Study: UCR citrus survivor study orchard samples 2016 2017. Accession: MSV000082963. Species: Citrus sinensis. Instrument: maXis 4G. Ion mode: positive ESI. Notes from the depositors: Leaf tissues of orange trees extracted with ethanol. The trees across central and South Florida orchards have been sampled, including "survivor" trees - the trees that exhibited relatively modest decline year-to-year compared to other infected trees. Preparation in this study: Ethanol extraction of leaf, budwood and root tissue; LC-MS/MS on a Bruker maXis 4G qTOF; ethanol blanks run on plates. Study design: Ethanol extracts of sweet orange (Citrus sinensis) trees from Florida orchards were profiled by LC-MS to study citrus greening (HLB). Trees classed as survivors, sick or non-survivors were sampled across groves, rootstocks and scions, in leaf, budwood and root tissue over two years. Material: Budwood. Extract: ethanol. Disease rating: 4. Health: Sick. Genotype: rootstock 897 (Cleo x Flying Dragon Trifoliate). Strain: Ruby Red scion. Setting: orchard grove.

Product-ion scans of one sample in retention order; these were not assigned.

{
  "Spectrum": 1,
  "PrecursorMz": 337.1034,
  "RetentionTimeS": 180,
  "peaks": {"128.059": 3,"137.063": 7,"140.032": 4,"143.079": 3,"145.065": 6,"147.035": 4,"151.036": 4,"175.039": 4,"177.052": 13,"191.977": 5,"202.081": 3,"205.050": 5,"213.036": 5,"214.979": 6,"229.085": 4,"234.018": 4,"235.180": 3,"240.066": 5,"249.058": 6,"257.021": 6,"258.069": 6,"258.892": 7,"258.988": 5,"259.097": 3,"276.021": 5,"286.860": 4,"288.051": 6,"294.927": 9,"301.081": 6,"306.081": 4,"312.926": 21,"313.910": 3,"317.060": 10,"327.079": 5,"331.040": 4,"337.108": 100}
}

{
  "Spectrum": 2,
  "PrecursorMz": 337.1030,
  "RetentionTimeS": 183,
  "peaks": {"97.027": 6,"98.974": 5,"145.029": 7,"145.062": 4,"147.042": 7,"149.057": 7,"175.036": 7,"177.053": 34,"179.070": 5,"186.983": 6,"189.047": 7,"218.111": 5,"222.029": 5,"225.090": 4,"228.206": 7,"237.054": 4,"248.968": 6,"252.985": 6,"261.020": 6,"274.079": 7,"276.913": 6,"285.095": 9,"287.047": 8,"294.924": 5,"301.110": 8,"305.111": 6,"308.909": 6,"313.928": 5,"317.110": 13,"322.081": 9,"324.740": 9,"328.094": 6,"331.938": 5,"335.031": 10,"335.123": 5,"337.107": 100}
}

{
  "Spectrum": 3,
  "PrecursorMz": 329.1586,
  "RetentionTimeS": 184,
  "peaks": {"95.083": 13,"119.084": 13,"120.940": 8,"121.096": 8,"122.067": 7,"123.079": 16,"135.083": 7,"137.128": 7,"139.107": 16,"149.060": 31,"151.079": 9,"152.086": 8,"161.134": 18,"173.127": 7,"177.016": 10,"177.057": 19,"179.148": 20,"191.038": 7,"197.155": 100,"198.155": 10,"225.157": 19,"227.140": 8,"228.996": 15,"239.071": 15,"243.068": 9,"243.162": 14,"246.050": 7,"271.099": 13,"283.147": 7,"284.056": 7,"285.118": 15,"293.061": 13,"297.114": 26,"311.146": 40,"327.159": 90,"329.159": 54}
}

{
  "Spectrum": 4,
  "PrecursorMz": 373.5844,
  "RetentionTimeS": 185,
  "peaks": {"85.028": 4,"147.044": 13,"148.044": 3,"151.038": 2,"153.017": 38,"154.022": 6,"158.996": 2,"170.999": 4,"182.998": 4,"185.009": 4,"189.006": 3,"195.019": 4,"201.007": 2,"203.018": 4,"206.995": 2,"213.009": 2,"219.021": 4,"221.030": 4,"222.036": 2,"223.233": 2,"231.016": 2,"237.007": 3,"261.033": 6,"263.040": 5,"273.075": 100,"274.078": 20,"299.041": 6,"303.036": 3,"305.053": 3,"311.051": 5,"317.052": 4,"319.078": 7,"327.160": 5,"329.051": 5,"347.043": 6,"365.072": 18}
}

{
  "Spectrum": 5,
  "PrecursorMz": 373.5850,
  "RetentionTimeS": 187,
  "peaks": {"110.976": 5,"147.044": 11,"153.018": 77,"154.017": 4,"158.996": 5,"170.994": 8,"187.062": 4,"189.009": 6,"201.015": 3,"203.021": 3,"219.018": 3,"221.030": 6,"231.016": 4,"237.025": 3,"243.016": 3,"244.058": 3,"256.230": 4,"261.027": 6,"273.076": 100,"274.081": 18,"275.046": 4,"275.076": 3,"279.038": 6,"287.047": 6,"293.039": 6,"299.043": 11,"311.046": 5,"315.025": 3,"319.075": 10,"327.129": 3,"327.163": 16,"347.046": 10,"353.077": 5,"353.140": 3,"365.072": 18,"366.077": 3}
}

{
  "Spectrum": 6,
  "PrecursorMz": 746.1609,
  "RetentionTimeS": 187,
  "peaks": {"151.037": 10,"177.052": 11,"181.055": 11,"185.012": 23,"189.003": 10,"203.015": 12,"209.078": 18,"219.016": 14,"255.042": 12,"267.032": 13,"273.076": 18,"291.045": 9,"299.046": 10,"310.045": 10,"329.031": 9,"347.053": 42,"355.119": 27,"365.053": 28,"365.093": 9,"371.030": 13,"385.129": 11,"389.057": 9,"407.082": 11,"433.079": 16,"451.076": 26,"491.087": 22,"533.091": 15,"537.039": 12,"563.187": 9,"637.148": 40,"655.153": 13,"705.128": 25,"706.145": 14,"723.146": 100,"724.150": 40,"725.160": 24}
}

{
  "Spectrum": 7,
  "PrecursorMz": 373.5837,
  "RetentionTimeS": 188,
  "peaks": {"122.069": 11,"129.077": 14,"153.017": 84,"155.006": 13,"155.086": 15,"155.996": 13,"163.028": 12,"167.072": 20,"172.033": 10,"187.018": 11,"190.010": 11,"200.985": 15,"202.981": 13,"207.004": 12,"209.011": 18,"243.018": 13,"263.078": 12,"272.028": 12,"273.074": 100,"274.026": 12,"274.077": 48,"290.902": 10,"302.017": 12,"305.017": 15,"305.084": 10,"319.088": 10,"327.159": 26,"339.100": 11,"345.087": 13,"347.072": 10,"349.058": 11,"353.087": 14,"354.883": 16,"355.883": 19,"356.871": 13,"365.085": 23}
}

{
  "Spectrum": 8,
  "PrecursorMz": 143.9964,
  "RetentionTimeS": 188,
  "peaks": {"84.951": 22,"98.985": 15,"104.008": 17,"122.018": 100,"125.021": 25,"125.985": 19,"140.026": 17}
}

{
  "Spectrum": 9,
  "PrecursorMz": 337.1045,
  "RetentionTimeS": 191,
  "peaks": {"83.048": 4,"132.960": 5,"140.991": 3,"153.013": 6,"165.007": 4,"167.109": 3,"171.026": 5,"173.014": 4,"177.055": 5,"177.072": 4,"179.061": 3,"180.094": 4,"186.935": 3,"205.013": 4,"219.081": 5,"243.018": 6,"247.127": 8,"252.048": 8,"262.060": 4,"278.895": 4,"287.052": 6,"287.117": 4,"290.826": 6,"295.049": 4,"296.060": 4,"303.089": 19,"304.052": 6,"311.187": 4,"312.933": 7,"313.055": 6,"318.087": 6,"321.134": 4,"328.886": 5,"334.051": 5,"335.117": 9,"337.102": 100}
}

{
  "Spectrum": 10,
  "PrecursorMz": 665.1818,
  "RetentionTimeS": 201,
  "peaks": {"127.037": 2,"137.060": 5,"147.044": 2,"179.071": 2,"201.053": 5,"261.026": 2,"277.084": 2,"290.058": 3,"294.090": 3,"305.077": 3,"309.108": 2,"325.109": 6,"337.104": 7,"338.110": 3,"339.113": 2,"354.114": 2,"355.094": 2,"355.121": 2,"381.062": 2,"384.051": 2,"399.072": 2,"417.078": 2,"429.081": 4,"447.093": 3,"471.104": 2,"507.107": 2,"539.155": 2,"573.125": 2,"605.109": 2,"662.100": 2,"662.180": 16,"662.680": 21,"663.020": 2,"663.185": 6,"663.679": 4,"665.184": 100}
}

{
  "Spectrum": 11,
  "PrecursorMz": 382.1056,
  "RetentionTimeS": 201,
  "peaks": {"189.007": 3,"194.070": 3,"201.059": 4,"205.063": 3,"206.997": 3,"219.018": 5,"225.006": 3,"233.059": 5,"234.068": 3,"237.029": 11,"237.096": 2,"243.018": 5,"250.065": 3,"254.058": 3,"254.097": 2,"255.021": 3,"261.030": 3,"262.055": 2,"265.090": 5,"285.033": 3,"293.080": 7,"305.083": 3,"306.083": 4,"307.094": 7,"308.097": 3,"325.107": 18,"326.076": 20,"335.078": 100,"336.081": 6,"337.081": 4,"337.106": 3,"341.083": 8,"344.082": 5,"345.050": 3,"347.088": 3,"363.074": 2}
}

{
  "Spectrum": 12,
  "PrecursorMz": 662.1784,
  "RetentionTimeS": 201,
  "peaks": {"128.043": 9,"137.061": 28,"138.064": 11,"145.025": 16,"163.040": 14,"201.052": 31,"203.060": 12,"206.078": 15,"207.065": 12,"249.089": 10,"263.067": 12,"273.081": 12,"277.085": 10,"290.058": 17,"291.127": 9,"305.075": 28,"325.073": 11,"325.105": 22,"326.112": 23,"335.050": 10,"337.105": 100,"338.113": 22,"355.117": 80,"356.124": 19,"357.133": 12,"371.121": 23,"417.080": 15,"429.087": 24,"441.098": 11,"447.086": 14,"448.106": 10,"456.888": 12,"517.172": 18,"518.169": 11,"533.175": 9,"662.171": 68}
}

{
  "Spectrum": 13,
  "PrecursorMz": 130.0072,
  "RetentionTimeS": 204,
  "peaks": {"78.996": 100,"97.006": 24,"106.990": 34,"117.026": 32,"120.023": 71,"125.003": 21,"127.009": 11,"130.004": 23}
}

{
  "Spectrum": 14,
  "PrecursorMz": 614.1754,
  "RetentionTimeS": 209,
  "peaks": {"127.036": 6,"129.056": 14,"133.068": 9,"144.985": 7,"153.017": 35,"161.060": 6,"203.025": 9,"210.083": 7,"219.067": 6,"243.021": 10,"287.092": 100,"288.099": 11,"308.085": 8,"313.102": 7,"331.102": 32,"337.043": 8,"343.045": 17,"348.856": 6,"361.061": 16,"379.075": 32,"380.068": 9,"387.089": 7,"399.106": 10,"406.089": 9,"433.149": 12,"436.372": 10,"449.139": 17,"460.119": 49,"471.121": 10,"483.105": 9,"501.092": 6,"538.003": 6,"593.217": 8,"596.187": 7,"604.169": 9,"614.179": 95}
}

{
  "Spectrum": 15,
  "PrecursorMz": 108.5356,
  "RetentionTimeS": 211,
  "peaks": {"86.988": 72,"87.004": 100,"95.011": 81}
}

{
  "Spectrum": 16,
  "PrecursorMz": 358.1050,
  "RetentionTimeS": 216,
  "peaks": {"85.027": 21,"129.054": 18,"137.059": 8,"142.999": 9,"145.030": 9,"147.059": 8,"153.019": 41,"161.057": 21,"163.018": 8,"175.068": 7,"188.982": 7,"199.052": 7,"203.022": 10,"219.018": 10,"221.033": 9,"225.009": 7,"237.029": 11,"243.013": 22,"244.050": 7,"253.058": 27,"277.038": 9,"282.061": 7,"287.089": 52,"291.037": 8,"308.076": 9,"317.079": 79,"319.052": 7,"326.066": 19,"326.087": 23,"326.280": 10,"335.091": 100,"343.052": 25,"344.052": 9,"344.092": 8,"346.155": 8,"358.109": 9}
}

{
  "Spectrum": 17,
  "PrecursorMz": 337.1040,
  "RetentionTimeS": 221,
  "peaks": {"127.041": 5,"137.046": 3,"169.100": 3,"174.870": 5,"181.113": 5,"206.077": 6,"208.073": 5,"215.037": 5,"219.077": 10,"222.108": 4,"225.043": 5,"229.083": 4,"259.884": 5,"265.116": 7,"276.029": 3,"276.905": 6,"286.914": 3,"287.070": 4,"290.049": 7,"291.056": 3,"294.908": 5,"296.901": 4,"305.071": 3,"306.089": 3,"307.044": 5,"307.086": 3,"308.895": 4,"312.926": 9,"313.932": 6,"314.030": 4,"320.932": 3,"331.159": 4,"331.916": 4,"332.887": 4,"335.204": 3,"337.106": 100}
}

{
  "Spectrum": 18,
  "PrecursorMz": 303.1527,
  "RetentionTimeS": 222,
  "peaks": {"121.074": 1,"137.061": 1,"150.047": 1,"158.999": 1,"173.011": 1,"191.160": 1,"193.091": 1,"206.209": 1,"207.097": 1,"215.112": 1,"221.082": 1,"246.119": 1,"250.099": 2,"252.772": 1,"253.113": 1,"256.108": 1,"259.103": 1,"261.148": 1,"263.911": 1,"265.114": 3,"268.943": 1,"273.205": 1,"276.090": 1,"279.881": 1,"282.076": 1,"288.118": 1,"288.143": 1,"289.153": 1,"294.088": 1,"294.144": 5,"296.095": 1,"303.152": 100}
}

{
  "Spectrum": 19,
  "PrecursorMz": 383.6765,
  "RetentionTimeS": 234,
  "peaks": {"114.012": 2,"165.140": 1,"185.002": 1,"193.132": 2,"217.091": 2,"225.108": 2,"228.097": 2,"230.007": 1,"230.097": 2,"233.056": 2,"238.078": 1,"239.104": 4,"254.129": 2,"257.102": 2,"264.101": 1,"293.836": 1,"303.161": 2,"304.125": 1,"310.161": 2,"312.165": 2,"313.135": 5,"326.161": 2,"327.141": 1,"347.686": 1,"356.670": 2,"360.671": 2,"361.175": 2,"361.690": 1,"368.668": 6,"369.173": 5,"369.682": 2,"370.177": 3,"374.678": 12,"375.176": 11,"376.684": 4,"383.676": 100}
}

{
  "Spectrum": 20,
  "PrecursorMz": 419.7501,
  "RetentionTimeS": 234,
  "peaks": {"105.033": 12,"240.056": 11,"241.148": 15,"243.062": 10,"266.047": 13,"269.177": 10,"291.860": 10,"297.690": 22,"298.194": 10,"298.691": 12,"304.902": 12,"307.091": 11,"309.910": 10,"314.682": 27,"318.147": 10,"327.223": 11,"333.087": 12,"346.214": 55,"346.723": 16,"347.203": 10,"348.701": 10,"349.209": 10,"363.215": 26,"363.711": 22,"371.138": 10,"371.725": 9,"373.147": 11,"383.278": 18,"384.223": 13,"385.124": 16,"389.153": 27,"399.006": 10,"405.713": 11,"406.256": 19,"412.297": 12,"419.752": 100}
}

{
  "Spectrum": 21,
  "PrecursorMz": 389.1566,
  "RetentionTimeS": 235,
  "peaks": {"130.065": 31,"162.070": 5,"170.059": 17,"203.005": 4,"203.070": 5,"221.129": 6,"225.064": 4,"232.060": 5,"232.972": 5,"239.036": 4,"265.172": 4,"285.105": 4,"296.092": 4,"302.124": 6,"312.919": 7,"314.905": 4,"323.142": 4,"334.072": 4,"337.113": 5,"338.913": 4,"340.908": 4,"347.218": 4,"349.139": 4,"351.155": 5,"353.110": 4,"353.657": 5,"359.123": 5,"362.687": 5,"366.653": 11,"374.835": 5,"375.159": 6,"377.182": 9,"379.059": 6,"386.130": 4,"386.677": 10,"389.154": 100}
}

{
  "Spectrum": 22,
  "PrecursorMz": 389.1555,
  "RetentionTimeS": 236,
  "peaks": {"105.035": 10,"130.064": 24,"174.128": 9,"177.054": 27,"182.789": 12,"189.100": 14,"195.087": 10,"201.047": 12,"207.067": 9,"215.023": 8,"229.066": 16,"244.056": 18,"250.055": 15,"253.079": 9,"267.905": 12,"276.890": 8,"277.078": 8,"287.142": 13,"292.127": 9,"329.873": 8,"336.889": 12,"338.102": 11,"348.083": 9,"349.141": 17,"353.900": 8,"354.284": 9,"358.060": 8,"361.016": 10,"362.180": 12,"364.910": 10,"368.117": 10,"369.146": 8,"375.163": 9,"377.689": 10,"380.103": 20,"389.156": 100}
}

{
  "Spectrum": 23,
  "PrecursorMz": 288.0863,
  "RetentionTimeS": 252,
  "peaks": {"198.054": 2,"216.059": 5,"229.082": 3,"230.045": 8,"236.950": 2,"244.048": 2,"244.098": 2,"245.069": 8,"272.935": 2,"273.063": 75,"273.958": 2,"274.071": 8,"288.089": 100}
}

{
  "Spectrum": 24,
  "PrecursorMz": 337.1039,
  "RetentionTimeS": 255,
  "peaks": {"151.097": 8,"180.823": 4,"195.081": 5,"206.048": 6,"207.063": 6,"218.085": 5,"219.011": 6,"229.157": 5,"231.862": 8,"236.115": 10,"249.059": 11,"258.898": 6,"272.896": 8,"276.886": 6,"278.896": 5,"282.083": 11,"285.093": 9,"287.121": 8,"290.904": 5,"290.968": 5,"291.100": 9,"294.916": 23,"296.178": 11,"298.913": 5,"300.954": 6,"305.147": 6,"308.916": 4,"309.898": 13,"309.978": 5,"312.927": 17,"314.889": 5,"321.239": 5,"321.889": 8,"323.090": 9,"332.783": 9,"337.108": 100}
}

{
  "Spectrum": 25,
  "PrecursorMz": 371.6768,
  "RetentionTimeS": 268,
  "peaks": {"152.049": 1,"181.059": 1,"187.088": 1,"198.057": 1,"211.095": 3,"214.231": 1,"229.092": 1,"239.111": 1,"252.123": 1,"276.134": 1,"277.237": 1,"279.125": 2,"285.141": 2,"286.099": 1,"299.050": 1,"299.149": 1,"301.132": 1,"302.129": 1,"303.131": 1,"307.150": 1,"313.659": 2,"320.654": 1,"327.168": 2,"329.653": 1,"335.660": 1,"338.177": 1,"340.664": 5,"341.159": 2,"349.662": 4,"350.164": 2,"350.264": 1,"353.086": 1,"362.673": 2,"366.976": 1,"369.196": 1,"371.676": 100}
}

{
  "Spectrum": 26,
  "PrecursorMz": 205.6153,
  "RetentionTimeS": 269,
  "peaks": {"101.059": 11,"105.029": 12,"110.976": 13,"120.983": 14,"125.992": 11,"131.073": 13,"139.074": 15,"141.057": 14,"143.998": 9,"147.043": 11,"157.073": 11,"159.066": 19,"167.012": 10,"168.045": 12,"172.106": 17,"173.978": 13,"183.973": 7,"184.968": 24,"185.065": 10,"185.102": 100,"187.096": 10,"189.074": 12,"191.055": 9,"194.067": 14,"194.108": 46,"194.198": 10,"195.079": 10,"200.945": 13,"203.060": 11,"203.110": 31,"204.070": 11}
}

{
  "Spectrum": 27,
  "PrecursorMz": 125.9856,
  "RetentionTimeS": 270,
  "peaks": {"84.959": 100,"102.971": 8,"103.955": 6,"125.984": 4}
}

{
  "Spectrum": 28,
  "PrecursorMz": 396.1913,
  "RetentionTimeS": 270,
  "peaks": {"131.052": 3,"152.951": 2,"171.107": 2,"203.029": 2,"203.083": 3,"219.024": 4,"232.899": 2,"236.070": 2,"244.070": 4,"254.876": 2,"295.123": 3,"297.156": 3,"297.882": 4,"303.146": 4,"310.885": 4,"313.118": 2,"317.133": 3,"322.123": 2,"325.104": 4,"326.930": 3,"339.162": 4,"346.185": 2,"347.670": 3,"352.943": 2,"364.866": 2,"368.845": 3,"370.897": 2,"372.117": 2,"373.689": 6,"375.185": 3,"382.199": 9,"387.678": 4,"389.060": 2,"396.190": 100}
}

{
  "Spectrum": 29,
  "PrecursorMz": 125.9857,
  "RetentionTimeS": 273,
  "peaks": {"84.958": 100,"120.981": 6}
}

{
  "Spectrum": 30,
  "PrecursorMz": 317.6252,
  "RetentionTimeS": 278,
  "peaks": {"95.047": 21,"107.051": 13,"135.083": 21,"145.065": 18,"145.101": 13,"161.059": 14,"163.099": 12,"171.037": 24,"177.078": 11,"183.112": 13,"191.086": 12,"201.125": 22,"205.232": 15,"206.074": 14,"208.092": 15,"211.035": 12,"213.082": 15,"215.088": 11,"216.111": 20,"221.065": 12,"225.021": 11,"226.104": 14,"229.097": 28,"234.089": 33,"238.106": 36,"243.095": 30,"252.103": 75,"253.099": 23,"256.090": 22,"265.086": 17,"274.098": 16,"283.100": 100,"283.129": 14,"284.126": 14,"286.105": 15,"295.111": 22}
}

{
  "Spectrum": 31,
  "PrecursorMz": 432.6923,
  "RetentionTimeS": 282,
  "peaks": {"130.066": 12,"131.068": 4,"165.031": 2,"170.060": 5,"205.096": 2,"213.091": 2,"226.055": 2,"257.075": 3,"260.050": 2,"262.910": 2,"264.061": 2,"267.146": 2,"273.889": 2,"277.127": 2,"290.906": 2,"313.330": 2,"333.882": 2,"339.093": 2,"353.183": 3,"354.656": 2,"358.135": 2,"366.685": 2,"368.165": 2,"369.153": 3,"370.669": 3,"377.127": 2,"383.149": 4,"383.182": 2,"383.654": 4,"388.166": 2,"391.056": 2,"396.697": 2,"406.118": 3,"408.678": 2,"419.192": 2,"432.691": 100}
}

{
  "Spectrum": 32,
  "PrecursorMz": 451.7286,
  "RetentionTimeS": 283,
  "peaks": {"130.061": 9,"189.054": 4,"221.096": 5,"226.089": 4,"236.088": 4,"248.097": 4,"251.018": 5,"267.143": 5,"296.141": 4,"298.138": 6,"312.867": 4,"318.176": 7,"337.662": 5,"338.163": 5,"338.902": 6,"352.676": 4,"353.978": 5,"364.833": 4,"364.995": 4,"381.210": 5,"381.685": 4,"386.166": 4,"402.205": 10,"402.696": 10,"403.219": 5,"409.175": 4,"417.719": 4,"425.695": 4,"426.208": 4,"428.672": 5,"437.725": 9,"438.225": 6,"442.724": 6,"444.767": 5,"447.027": 6,"451.731": 100}
}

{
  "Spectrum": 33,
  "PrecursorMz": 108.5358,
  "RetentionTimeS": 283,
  "peaks": {"78.000": 15,"87.002": 48,"87.504": 17,"96.009": 11,"97.787": 5,"98.446": 10,"98.510": 100,"99.533": 9}
}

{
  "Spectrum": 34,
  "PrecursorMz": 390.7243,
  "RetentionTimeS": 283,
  "peaks": {"79.056": 13,"86.097": 100,"115.081": 16,"159.094": 29,"167.082": 11,"187.094": 10,"198.086": 11,"220.907": 19,"240.135": 18,"256.122": 13,"256.142": 32,"277.093": 12,"283.846": 12,"284.141": 38,"285.189": 10,"286.141": 12,"291.179": 11,"292.907": 15,"295.193": 15,"301.155": 12,"303.837": 14,"320.187": 12,"334.701": 17,"338.218": 14,"346.885": 10,"349.128": 23,"355.198": 31,"355.712": 17,"361.051": 12,"368.235": 10,"368.875": 15,"376.071": 11,"384.234": 17,"388.703": 14,"389.141": 28,"389.186": 13}
}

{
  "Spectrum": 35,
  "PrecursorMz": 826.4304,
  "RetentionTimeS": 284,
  "peaks": {"187.137": 12,"211.123": 27,"231.010": 12,"256.142": 68,"257.144": 17,"271.178": 17,"284.135": 90,"302.266": 13,"318.131": 11,"376.083": 12,"376.795": 13,"401.194": 12,"409.697": 70,"415.142": 16,"415.178": 23,"416.179": 15,"432.694": 48,"437.781": 12,"466.434": 16,"477.166": 11,"529.256": 17,"571.318": 14,"645.721": 12,"667.353": 32,"713.352": 12,"727.374": 32,"737.532": 13,"780.441": 19,"781.428": 18,"782.276": 17,"782.441": 15,"802.431": 23,"803.429": 22,"822.362": 14,"824.445": 12,"826.427": 100}
}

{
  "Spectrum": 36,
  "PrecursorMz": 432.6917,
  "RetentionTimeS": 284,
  "peaks": {"83.010": 3,"86.096": 3,"126.976": 3,"130.065": 8,"141.101": 5,"159.091": 4,"177.050": 3,"206.090": 4,"209.103": 3,"216.059": 3,"221.102": 3,"237.066": 3,"239.086": 4,"245.133": 4,"259.085": 4,"281.116": 3,"305.114": 3,"322.132": 4,"328.409": 5,"333.147": 3,"341.160": 3,"348.161": 3,"353.866": 4,"369.118": 4,"377.690": 3,"378.820": 3,"381.922": 3,"383.150": 3,"383.225": 4,"387.135": 6,"387.880": 3,"388.891": 8,"403.855": 3,"411.701": 3,"414.835": 3,"432.691": 100}
}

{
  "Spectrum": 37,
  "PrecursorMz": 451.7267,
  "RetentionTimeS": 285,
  "peaks": {"105.043": 3,"130.069": 4,"154.126": 3,"175.039": 3,"176.041": 3,"233.141": 3,"244.143": 5,"267.133": 4,"278.077": 3,"281.019": 4,"284.122": 4,"306.882": 4,"319.149": 4,"321.063": 3,"345.675": 4,"366.183": 5,"371.825": 3,"375.896": 3,"376.696": 3,"390.893": 3,"399.859": 4,"402.165": 4,"402.213": 8,"402.710": 4,"403.208": 5,"409.692": 4,"412.208": 3,"416.689": 4,"423.728": 4,"428.843": 3,"432.886": 3,"436.805": 4,"437.735": 10,"438.227": 5,"443.217": 3,"451.724": 100}
}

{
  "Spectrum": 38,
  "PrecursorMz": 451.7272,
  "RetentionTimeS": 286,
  "peaks": {"105.032": 3,"123.092": 3,"142.024": 3,"214.068": 3,"226.085": 3,"260.108": 3,"274.783": 3,"277.006": 3,"296.133": 7,"310.137": 4,"319.160": 4,"332.867": 3,"344.678": 3,"346.667": 5,"347.811": 5,"352.683": 4,"357.101": 4,"358.900": 3,"359.822": 4,"362.896": 4,"368.866": 6,"369.716": 3,"380.810": 4,"388.896": 3,"399.966": 5,"406.942": 4,"407.895": 3,"413.026": 3,"425.953": 3,"429.810": 4,"430.916": 3,"434.832": 4,"437.182": 4,"447.401": 3,"448.853": 4,"451.724": 100}
}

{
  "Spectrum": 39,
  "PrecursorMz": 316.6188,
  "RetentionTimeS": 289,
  "peaks": {"107.085": 4,"112.953": 4,"149.058": 11,"161.059": 3,"163.050": 3,"167.059": 3,"172.065": 3,"187.076": 3,"187.112": 3,"197.098": 4,"199.066": 3,"212.085": 4,"215.082": 4,"216.078": 4,"220.076": 4,"220.090": 4,"224.094": 4,"225.083": 3,"229.101": 4,"237.026": 3,"238.085": 5,"239.106": 2,"243.069": 3,"260.101": 3,"267.063": 3,"272.110": 3,"273.086": 4,"282.094": 100,"283.092": 10,"284.841": 7,"285.096": 4,"291.099": 5,"294.106": 11,"296.104": 3,"305.114": 5,"307.096": 4}
}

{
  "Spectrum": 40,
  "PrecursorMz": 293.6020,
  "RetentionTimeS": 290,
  "peaks": {"135.071": 11,"136.109": 8,"143.084": 10,"147.117": 8,"156.089": 9,"157.026": 10,"157.056": 8,"172.014": 10,"176.062": 8,"183.118": 8,"186.060": 12,"197.015": 10,"198.079": 10,"204.094": 8,"208.070": 11,"219.085": 8,"220.096": 12,"225.081": 11,"227.955": 8,"230.098": 10,"235.899": 10,"237.069": 11,"238.084": 17,"242.087": 9,"249.084": 9,"251.071": 8,"259.096": 10,"260.089": 8,"261.125": 10,"267.091": 11,"273.093": 19,"275.700": 11,"280.100": 9,"282.094": 100,"282.694": 9,"287.100": 9}
}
